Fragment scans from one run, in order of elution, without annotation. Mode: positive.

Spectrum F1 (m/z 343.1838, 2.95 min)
strong (>30%): 163.0720 195.0962 207.0994 267.1309
medium (5-30%): 165.0879 177.0900 237.1190 238.1053 239.1261 241.1355 268.1333 271.1513 282.1337 283.1520

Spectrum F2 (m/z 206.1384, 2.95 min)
strong (>30%): 206.1405
medium (5-30%): 95.0483 102.0502 116.9612 133.9890 140.9741 145.9376 146.9548 152.1146 170.1128 183.9206 186.9490 188.1365

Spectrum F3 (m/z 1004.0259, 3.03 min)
strong (>30%): 943.9948 944.9830
medium (5-30%): 570.8318 685.7328 721.3931 793.9317 813.6422 893.2405 908.2537 908.7563 944.1281 954.0150 957.9025 985.0341

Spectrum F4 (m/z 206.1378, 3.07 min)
strong (>30%): 206.1405
medium (5-30%): 129.9660 134.0284 172.8616 176.9812 188.1322 203.0684
weak (<5%): 105.9330

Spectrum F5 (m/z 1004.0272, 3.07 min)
strong (>30%): 943.9858
medium (5-30%): 106.0210 140.0728 476.1362 703.8999 727.9049 743.6714 921.9908 944.9876 952.8113 957.7999
weak (<5%): 751.8250

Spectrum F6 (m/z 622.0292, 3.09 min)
strong (>30%): 622.0286
medium (5-30%): 393.9682 539.9983
weak (<5%): 228.9062 247.9413 267.9411 269.9451 289.9447 349.9695 357.2069 413.9783 415.9723 455.9971 475.9901

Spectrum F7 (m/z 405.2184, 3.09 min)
strong (>30%): 163.0724 177.0881 195.1007 239.1210 267.1313 268.1353 285.1428 311.1541 343.1855
medium (5-30%): 95.0791 165.0858 207.1077 269.1396 361.2133

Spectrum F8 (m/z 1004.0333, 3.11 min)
strong (>30%): 943.9829
medium (5-30%): 365.0829 505.0205 526.0850 535.1408 727.1431 753.0558 910.9584 923.0565 923.2476 929.5005 931.8857 943.9111 944.9827

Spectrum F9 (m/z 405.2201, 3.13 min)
strong (>30%): 163.0731 177.0862 207.0962 267.1331 343.1805
medium (5-30%): 165.0889 195.0961 208.0971 235.0992 238.1028 283.1582 285.1482 361.1942 373.1896

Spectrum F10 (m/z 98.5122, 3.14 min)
strong (>30%): 77.9977 87.0031 88.0040 96.0107

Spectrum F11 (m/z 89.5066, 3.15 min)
strong (>30%): 82.9986 83.4812 87.0045 87.5059

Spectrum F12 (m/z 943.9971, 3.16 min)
strong (>30%): 943.9863
medium (5-30%): 296.2247 346.9097 491.7074 534.7130 603.5350 605.5035 621.8900 657.4147 697.7541 724.1990 851.7034 907.9838 917.4750

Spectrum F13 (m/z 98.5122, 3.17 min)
strong (>30%): 77.9979 86.0066 87.0040 88.0084 90.0060 96.0087
medium (5-30%): 87.0681

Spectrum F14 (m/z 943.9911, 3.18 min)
strong (>30%): 943.9963
medium (5-30%): 226.1037 246.9201 272.9070 457.7859 529.6311 575.7523 641.2676 788.1932 789.5532 836.7524 841.8359 881.8463 887.2279

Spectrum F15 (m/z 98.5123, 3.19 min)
strong (>30%): 87.0038
medium (5-30%): 78.0009 86.0028 88.0036

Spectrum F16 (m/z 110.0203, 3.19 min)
strong (>30%): 87.0045 110.0203
medium (5-30%): 77.9980 81.9351 82.9944 90.0071 96.0114 98.0155 99.0120
weak (<5%): 90.9417 98.9826 99.9686 100.0607 100.1119

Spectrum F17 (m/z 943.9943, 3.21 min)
strong (>30%): 943.9923
medium (5-30%): 324.0272 379.2216 391.9508 440.9818 499.9844 533.1473 577.8150 587.6974 776.5768 829.4226 837.0453 855.6708 939.8968

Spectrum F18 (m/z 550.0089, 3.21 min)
strong (>30%): 526.9918
medium (5-30%): 115.9596 133.9681 156.9826 291.9356 517.9910 518.9955 525.9891 527.4991 527.9882 537.5010 538.4995 539.0056 550.0095

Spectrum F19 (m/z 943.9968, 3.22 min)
strong (>30%): 943.9886
medium (5-30%): 466.0368 487.6580 591.8546 620.6119 635.7046 654.2803 744.3580 762.9397 793.7983 845.0667 898.2718 904.1706 922.0352

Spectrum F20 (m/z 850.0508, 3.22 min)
strong (>30%): 807.9978
medium (5-30%): 92.9802 236.9607 276.9788 319.8940 319.9253 329.9766 332.1463 339.9404 340.7932 436.9417 808.4196 809.0237 810.0480

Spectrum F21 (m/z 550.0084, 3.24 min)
strong (>30%): 115.9584 526.9933
medium (5-30%): 113.9621 133.9730 383.8910 509.9872 523.1471 527.4941 528.0003 537.5109 538.4942 539.0015 539.5129 550.0115

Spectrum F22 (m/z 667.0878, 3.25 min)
strong (>30%): 622.0272
medium (5-30%): 227.9539 244.0058 291.9364 319.2022 335.8915 412.1966 429.9289 477.9917 519.9977 540.0168 566.5470 623.0243 624.0337

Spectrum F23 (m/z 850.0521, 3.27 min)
strong (>30%): 227.9299 807.9972
medium (5-30%): 319.9324 320.9292 324.9241 344.7348 373.4461 479.0126 514.1247 675.9788 802.6913 808.2197 810.0113 850.0453

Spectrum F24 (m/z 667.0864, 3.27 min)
strong (>30%): 622.0272
medium (5-30%): 247.8960 271.9290 307.1413 329.9772 375.4213 471.3238 480.2289 483.8741 537.8540 540.0090 577.4006 623.0277
weak (<5%): 329.8673

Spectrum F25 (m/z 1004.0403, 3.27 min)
strong (>30%): 943.9894
medium (5-30%): 230.9817 279.0285 334.8170 625.1849 659.2708 676.7961 681.3486 823.4021 825.5302 925.9535 945.0062 945.9703 959.6146

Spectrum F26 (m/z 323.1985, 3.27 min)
strong (>30%): 120.0821 323.2003
medium (5-30%): 144.0995 157.1232 172.0426 228.0546 263.0507 278.1747 298.1092 298.8631 302.0572 302.0966 304.2318 307.2204

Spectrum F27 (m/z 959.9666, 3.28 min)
strong (>30%): 959.9647
medium (5-30%): 239.9897 258.0071 293.2303 312.9733 354.7827 356.8991 493.5882 629.1624 769.3143 805.9932 825.9650 845.7283 868.8597

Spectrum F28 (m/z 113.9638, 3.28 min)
strong (>30%): 113.9632
weak (<5%): 90.9490 108.9547

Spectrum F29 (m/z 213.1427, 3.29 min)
strong (>30%): 213.1435
medium (5-30%): 90.9028 100.0214 125.9854 131.9305 137.0965 151.0852 172.9575 186.0500 190.0370 192.0801 195.0975 195.1446 205.9730

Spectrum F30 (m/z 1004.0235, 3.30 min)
strong (>30%): 943.9938
medium (5-30%): 84.9116 125.1393 182.9840 246.8624 353.8913 425.8379 541.6841 756.7235 843.6729 898.8127 931.7151 944.9937 973.8593

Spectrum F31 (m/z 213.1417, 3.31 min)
strong (>30%): 213.1426
medium (5-30%): 84.9567 117.9708 125.9865 130.0441 131.9287 137.9625 149.9402 156.0115 171.9954 179.0988 195.1336 197.1051
weak (<5%): 145.0373

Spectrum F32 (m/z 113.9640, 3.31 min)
strong (>30%): 113.9632 114.0898
medium (5-30%): 113.0713

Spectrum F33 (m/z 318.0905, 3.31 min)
strong (>30%): 162.8272 216.0486 217.0541 226.0582 246.0605 258.0596 264.0691 272.8561
medium (5-30%): 115.0358 147.0654 198.8505 209.8359 247.0775 249.0174

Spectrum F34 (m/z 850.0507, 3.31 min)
strong (>30%): 807.9982
medium (5-30%): 245.9417 299.9277 415.9846 427.9905 451.9439 487.1821 611.9686 675.9774 742.5341 749.2421 809.0037 846.9002 850.0499

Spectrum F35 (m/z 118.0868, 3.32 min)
strong (>30%): 118.0865
medium (5-30%): 89.9611

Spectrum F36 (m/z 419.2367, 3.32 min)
strong (>30%): 163.0744 311.1618 359.2002 387.2115
medium (5-30%): 96.0877 207.1037 216.0570 239.1253 240.1316 258.8343 278.8736 315.1729 354.3294 355.1759

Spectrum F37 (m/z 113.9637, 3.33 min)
strong (>30%): 113.9634 114.0903

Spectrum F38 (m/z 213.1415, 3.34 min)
strong (>30%): 213.1414
medium (5-30%): 131.9289 172.9565 179.0979 187.0897 195.1354 197.1051 211.1091
weak (<5%): 127.0313 131.0282 149.9404 173.9527

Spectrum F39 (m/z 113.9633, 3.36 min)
strong (>30%): 113.9632
weak (<5%): 101.9425

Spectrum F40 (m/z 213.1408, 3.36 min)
strong (>30%): 131.9277 213.1408
medium (5-30%): 95.0834 111.0371 113.9648 121.0620 123.0777 129.9338 149.9372 167.0142 170.9501 170.9684 195.1721
weak (<5%): 195.1293

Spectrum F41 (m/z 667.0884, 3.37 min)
strong (>30%): 622.0279
medium (5-30%): 164.9526 284.9079 328.8188 404.1919 476.0030 477.9893 485.1623 558.0065 579.1919 609.4124 623.0400 623.1114 632.5764

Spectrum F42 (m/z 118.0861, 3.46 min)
strong (>30%): 118.0881
medium (5-30%): 112.9799

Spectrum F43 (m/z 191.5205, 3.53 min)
strong (>30%): 115.9593 133.9677 167.0146
medium (5-30%): 97.9703 123.0603 132.0638 139.0164 150.9362 156.9875 167.9567 168.9506 180.0118 185.0244 185.9638

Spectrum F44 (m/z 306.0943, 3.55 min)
strong (>30%): 167.0138 246.0562
medium (5-30%): 141.1291 168.0130 168.1003 169.0120 177.8609 193.0043 223.1175 226.0508 238.0446 244.0636 260.0549 283.0528

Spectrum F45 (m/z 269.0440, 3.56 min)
strong (>30%): 85.0972 125.0964 166.9827 170.8672 185.9718 209.2240 210.9706 228.2164 229.2179 245.0396 253.1959 264.0550
medium (5-30%): 139.9919

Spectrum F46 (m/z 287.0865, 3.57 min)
strong (>30%): 167.0164 244.0628 246.0602
medium (5-30%): 103.0558 162.0866 166.0264 212.0129 226.0545 245.0670 247.0567 259.9829 277.0392 285.1029 285.1289

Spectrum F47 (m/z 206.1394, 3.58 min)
strong (>30%): 206.1407
medium (5-30%): 128.9499 135.9684 165.9639 170.1289 171.1214 183.9435 184.9541 188.1243

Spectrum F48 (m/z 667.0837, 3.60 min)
strong (>30%): 622.0324
medium (5-30%): 227.9326 289.9401 311.9499 349.9579 354.9424 364.9466 393.9739 414.9666 416.9937 450.7504 476.0109 540.0078 623.0343

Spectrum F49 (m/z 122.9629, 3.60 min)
strong (>30%): 113.9655 122.9642
medium (5-30%): 119.9850

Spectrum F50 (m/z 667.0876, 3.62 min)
strong (>30%): 622.0317
medium (5-30%): 272.9386 327.8730 331.9488 347.0915 374.7341 382.7888 475.9844 519.9957 558.0081 595.8902 622.1070 623.0363 643.3790

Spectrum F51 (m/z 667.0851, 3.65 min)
strong (>30%): 622.0270
medium (5-30%): 290.9243 332.8115 349.9701 409.9355 413.9773 415.9694 540.0150 545.4385 557.8693 595.9934 621.9726 623.0326 624.0590

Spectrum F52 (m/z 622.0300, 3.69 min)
strong (>30%): 622.0313
medium (5-30%): 475.9887 540.0113
weak (<5%): 331.9534 333.9080 336.9494 342.2092 371.9645 393.9687 396.9783 413.9796 477.9957 497.9830 558.0197

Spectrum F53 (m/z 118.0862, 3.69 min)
strong (>30%): 118.0858
medium (5-30%): 117.9781 118.1204

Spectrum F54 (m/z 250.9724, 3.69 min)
strong (>30%): 115.9590 151.0842 227.9591
medium (5-30%): 134.9898 161.0904 206.1365 208.9099 209.1405 209.9420 222.9303 227.9231 228.0274 245.9680 246.9300

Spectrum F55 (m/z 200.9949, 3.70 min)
strong (>30%): 115.9857 159.9666 160.9640 172.1006 176.9890 177.9835 181.9889
medium (5-30%): 116.9724 132.9671 158.9669 178.9771 188.9988 200.9980

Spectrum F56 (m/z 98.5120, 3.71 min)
strong (>30%): 87.0047
medium (5-30%): 86.0047 90.9443

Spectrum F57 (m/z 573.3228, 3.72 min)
strong (>30%): 177.0877 283.1494 315.1775
medium (5-30%): 175.1304 195.0964 207.0989 239.1263 253.1441 316.1770 403.3868 481.0231 482.4749 539.5178 542.3038

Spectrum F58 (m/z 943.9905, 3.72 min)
strong (>30%): 943.9860
medium (5-30%): 329.7826 478.6703 640.6050 655.7184 737.3016 745.6527 816.8766 818.1541 821.8363 852.6476 864.3433 923.0286
weak (<5%): 922.0082

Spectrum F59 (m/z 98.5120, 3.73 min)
strong (>30%): 87.0040 96.0040
medium (5-30%): 77.9954 78.0565 89.0080

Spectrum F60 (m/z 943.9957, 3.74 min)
strong (>30%): 943.9987
medium (5-30%): 208.1052 248.0630 280.8523 375.9229 385.7482 405.1630 549.1749 580.5821 599.1293 609.6073 835.4581 866.3697 933.3892

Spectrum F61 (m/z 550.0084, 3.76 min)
strong (>30%): 115.9578 526.9926 527.4937 538.4996
medium (5-30%): 238.9524 319.7748 361.9389 397.9280 453.9564 464.0915 480.0111 528.4991 537.4943 539.0153

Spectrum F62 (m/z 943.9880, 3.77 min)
strong (>30%): 943.9920
medium (5-30%): 163.1095 473.9652 519.1971 531.0219 598.3278 618.4108 643.0552 695.7269 707.4319 761.7910 799.7957 824.9536 885.2277

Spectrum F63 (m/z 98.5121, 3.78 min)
strong (>30%): 87.0039 96.0080
medium (5-30%): 89.0137 90.0038

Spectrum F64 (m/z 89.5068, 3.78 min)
strong (>30%): 87.0042
medium (5-30%): 77.0011 77.9984 82.9947

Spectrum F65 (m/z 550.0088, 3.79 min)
strong (>30%): 526.9954 538.5074
medium (5-30%): 115.9598 133.9647 285.9078 413.9362 431.9573 508.9781 525.9827 527.4949 527.9983 539.0062 539.5026 550.0044

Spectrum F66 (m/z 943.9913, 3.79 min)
strong (>30%): 943.9936
medium (5-30%): 83.0227 249.8920 250.1513 253.0035 320.8316 512.7526 695.7695 700.6678 736.1291 756.4832 863.0140 880.8049 885.6561

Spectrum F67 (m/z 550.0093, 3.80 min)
strong (>30%): 526.9948 527.4910
medium (5-30%): 113.9655 115.9588 133.9651 184.9489 229.9216 319.9331 440.9722 482.5018 529.4963 538.5000 539.0134 550.0028

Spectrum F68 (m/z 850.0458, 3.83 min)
strong (>30%): 808.0024
medium (5-30%): 215.8638 273.8273 328.9641 523.9763 524.0328 548.7258 563.9739 675.9717 676.0082 738.8719 808.0876 818.8475 850.0358

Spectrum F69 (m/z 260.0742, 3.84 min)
strong (>30%): 219.9321 260.0746
medium (5-30%): 120.0839 166.0293 168.0140 172.9561 175.0024 175.0191 184.0506 214.9270 258.0806
weak (<5%): 254.8877

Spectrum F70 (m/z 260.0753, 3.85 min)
strong (>30%): 167.0186 258.0816 260.0719
medium (5-30%): 104.0652 132.0643 176.9468 184.0437 187.0220 194.0085 194.9943 204.1156 237.0250 238.2224 240.0647

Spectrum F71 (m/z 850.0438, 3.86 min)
strong (>30%): 808.0058 850.0479
medium (5-30%): 297.0555 309.1074 449.9615 471.9594 514.9744 564.0661 676.0054 676.9711 783.9376 787.6935 809.0052 848.4750

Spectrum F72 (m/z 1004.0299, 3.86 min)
strong (>30%): 943.9831
medium (5-30%): 170.9551 207.0965 491.8463 555.0591 657.9269 763.8625 809.7718 930.2448 944.0679 944.9688 945.0095 946.2689 948.9658

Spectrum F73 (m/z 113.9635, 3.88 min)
strong (>30%): 113.9636
medium (5-30%): 90.9474

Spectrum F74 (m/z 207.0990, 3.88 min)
strong (>30%): 102.0509 177.0883 178.0934
medium (5-30%): 157.0189 170.0665 170.1134 184.9665 186.0601 188.1243 189.9606 190.0563 207.1024
weak (<5%): 177.1746

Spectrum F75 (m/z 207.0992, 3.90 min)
strong (>30%): 177.0882
medium (5-30%): 147.0634 173.9926 178.0928 189.9257 200.9842 207.0966
weak (<5%): 125.9936 177.1277 188.1232

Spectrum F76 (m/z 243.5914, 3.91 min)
strong (>30%): 177.0859 207.0997
medium (5-30%): 105.0337 123.1091 139.0006 151.0076 163.0019 178.1145 185.2098 194.1182 221.9956 225.9837 235.0408 235.0995

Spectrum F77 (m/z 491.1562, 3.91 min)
strong (>30%): 177.0868 207.0966 491.1536
medium (5-30%): 168.9664 258.8152 283.1505 292.0139 314.3786 342.0595 359.2653 380.2465 406.9224 413.1956 438.9216

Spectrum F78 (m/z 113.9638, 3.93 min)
strong (>30%): 113.9642
medium (5-30%): 90.9461

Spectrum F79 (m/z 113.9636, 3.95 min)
strong (>30%): 113.9636
weak (<5%): 90.9454

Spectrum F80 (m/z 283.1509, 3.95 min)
strong (>30%): 224.2021
medium (5-30%): 131.9770 155.1398 177.0837 193.0823 203.0173 215.8689 224.0918 225.1999 241.1310 247.1808 259.1038 259.9132 278.1854

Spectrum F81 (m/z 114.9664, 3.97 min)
strong (>30%): 90.9461 91.9483 104.0146 105.9350

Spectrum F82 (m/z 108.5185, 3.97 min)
strong (>30%): 81.9357 87.0032 96.0082 99.9482
medium (5-30%): 89.8655 101.9050

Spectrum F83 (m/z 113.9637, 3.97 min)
strong (>30%): 113.9641
medium (5-30%): 114.0894
weak (<5%): 114.0650

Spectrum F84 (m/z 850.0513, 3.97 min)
strong (>30%): 808.0066
medium (5-30%): 153.9890 227.9200 389.9940 451.9520 483.9428 559.7542 562.9800 583.9746 644.0342 675.9750 723.4949 744.8657 754.2090

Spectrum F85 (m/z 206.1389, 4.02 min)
strong (>30%): 206.1415
medium (5-30%): 162.1315 171.0938 177.0541 177.0909 202.9764
weak (<5%): 184.9641

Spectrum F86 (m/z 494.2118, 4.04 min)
strong (>30%): 494.2138
medium (5-30%): 103.0516 120.0795 120.1117 144.1010 177.0902 204.0489 263.1743 291.8201 317.1282 401.2916 407.3362 438.8041 458.3260

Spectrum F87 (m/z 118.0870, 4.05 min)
strong (>30%): 118.0870
medium (5-30%): 90.9060

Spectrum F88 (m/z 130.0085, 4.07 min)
strong (>30%): 98.0145 111.9598 114.9596 130.0085
medium (5-30%): 126.9739

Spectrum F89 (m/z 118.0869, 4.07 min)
strong (>30%): 118.0864
medium (5-30%): 108.9602

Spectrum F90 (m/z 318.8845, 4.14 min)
strong (>30%): 236.8330 254.8450 272.8538 295.8683
medium (5-30%): 128.9389 162.8309 202.1906 219.8535 224.9433 226.8507 258.0811 277.1660 293.8776 303.0128

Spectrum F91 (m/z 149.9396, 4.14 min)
strong (>30%): 90.9021 107.9319 131.9456 141.9607 144.9789 149.9387

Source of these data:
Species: Homo sapiens
Acquired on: maXis
This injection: method: C18 reverse phase, ESI positive, maXis; clinical group: severe dental caries; dentition stage: Primary; extract: methanol-water (4:1); material: saliva
Project: Children Saliva
